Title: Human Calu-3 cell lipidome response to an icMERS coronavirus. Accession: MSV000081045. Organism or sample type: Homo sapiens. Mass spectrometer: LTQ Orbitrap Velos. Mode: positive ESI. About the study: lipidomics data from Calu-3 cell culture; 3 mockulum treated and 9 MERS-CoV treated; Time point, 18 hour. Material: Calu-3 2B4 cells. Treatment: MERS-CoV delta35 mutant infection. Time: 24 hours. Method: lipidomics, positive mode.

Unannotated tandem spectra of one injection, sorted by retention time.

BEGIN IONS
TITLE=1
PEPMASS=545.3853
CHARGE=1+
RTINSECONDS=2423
529.5773 65
528.4412 323
527.5851 999
526.5282 355
518.8531 72
516.5195 67
509.2356 172
502.4808 292
501.5046 152
499.5838 77
489.4354 62
487.3643 123
485.1923 317
483.5078 70
473.2243 91
469.3376 89
463.2612 101
460.3299 101
457.4810 59
404.4781 103
247.0703 58
206.9796 85
END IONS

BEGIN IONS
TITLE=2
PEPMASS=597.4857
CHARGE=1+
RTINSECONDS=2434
580.5175 193
579.5615 161
553.7561 41
541.5508 57
540.6948 42
539.5450 44
313.2863 999
311.2742 290
267.2876 49
END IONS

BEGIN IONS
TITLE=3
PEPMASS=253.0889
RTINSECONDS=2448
236.2009 135
235.2216 999
225.2346 76
217.1541 132
211.0252 507
207.1528 123
197.1121 130
196.1599 226
195.0221 798
192.9708 573
179.1827 49
168.9260 86
161.0677 51
155.1943 69
151.1381 66
141.1057 99
138.0717 87
137.0947 59
134.9342 45
125.1535 53
98.0207 47
59.0127 242
END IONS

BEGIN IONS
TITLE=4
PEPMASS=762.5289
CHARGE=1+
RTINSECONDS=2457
745.6279 206
744.6836 885
720.9039 74
719.5003 94
704.6454 77
703.6346 54
702.5236 70
677.3322 100
665.5580 52
664.6934 56
639.6378 55
621.5920 86
577.6120 999
563.5928 54
544.4062 53
507.3224 68
435.4872 62
433.1014 54
407.4470 131
186.0646 102
185.0106 302
183.9991 754
END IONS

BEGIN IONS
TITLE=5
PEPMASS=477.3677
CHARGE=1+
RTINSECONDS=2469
460.3615 532
459.5298 999
445.4513 48
441.4610 121
432.7810 44
431.4845 59
419.4339 165
417.4036 199
409.4348 48
393.1743 86
378.4642 45
365.3839 73
351.2828 55
337.3449 69
277.1509 46
END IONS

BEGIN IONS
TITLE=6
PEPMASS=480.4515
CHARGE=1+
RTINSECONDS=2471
464.2569 102
463.4783 999
462.5438 980
448.4785 53
447.6620 71
444.4106 107
438.4727 57
437.6839 110
435.4980 280
422.4266 155
420.2751 272
406.4764 112
403.3229 89
400.4498 57
395.0734 94
381.7712 122
339.3542 80
337.3033 54
306.3217 66
196.9748 89
191.1844 72
180.1109 55
END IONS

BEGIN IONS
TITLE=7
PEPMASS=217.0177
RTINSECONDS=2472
199.0978 305
175.9539 67
175.1005 182
173.0781 330
161.1261 89
158.0113 117
157.0929 999
155.0278 335
147.1392 65
129.0464 47
115.0402 113
114.0436 41
END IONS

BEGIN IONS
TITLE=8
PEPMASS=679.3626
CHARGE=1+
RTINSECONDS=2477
662.5759 782
661.6650 999
660.9315 176
657.2198 184
643.4525 166
635.4761 145
623.6500 160
621.6058 139
619.5005 246
617.4926 102
595.2480 135
594.4577 339
591.5174 143
577.7799 98
561.5403 156
443.6740 200
419.4250 129
366.9824 132
359.3268 109
317.0466 105
281.2613 105
184.0275 238
END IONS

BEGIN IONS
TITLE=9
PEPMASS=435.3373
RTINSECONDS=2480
418.3764 387
417.3380 999
393.4392 120
375.3365 146
369.4173 128
323.0053 194
309.2322 305
308.2533 178
295.2150 306
294.1413 140
291.1497 375
290.2339 170
277.1041 290
276.2513 223
171.1677 201
148.9739 179
142.0243 201
141.0659 391
128.1341 387
127.0903 303
86.1158 167
85.0231 267
END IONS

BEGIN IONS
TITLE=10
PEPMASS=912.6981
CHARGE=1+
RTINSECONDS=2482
895.7534 56
827.5072 76
826.5053 44
825.5807 123
387.4109 56
255.1628 999
227.1158 657
END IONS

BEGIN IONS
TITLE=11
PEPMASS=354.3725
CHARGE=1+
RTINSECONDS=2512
337.2983 496
336.3611 283
312.2712 47
284.2636 242
175.0787 526
103.0214 999
END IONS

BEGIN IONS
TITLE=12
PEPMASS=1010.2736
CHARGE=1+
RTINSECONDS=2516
993.4061 52
654.3484 418
636.2927 999
340.0232 109
END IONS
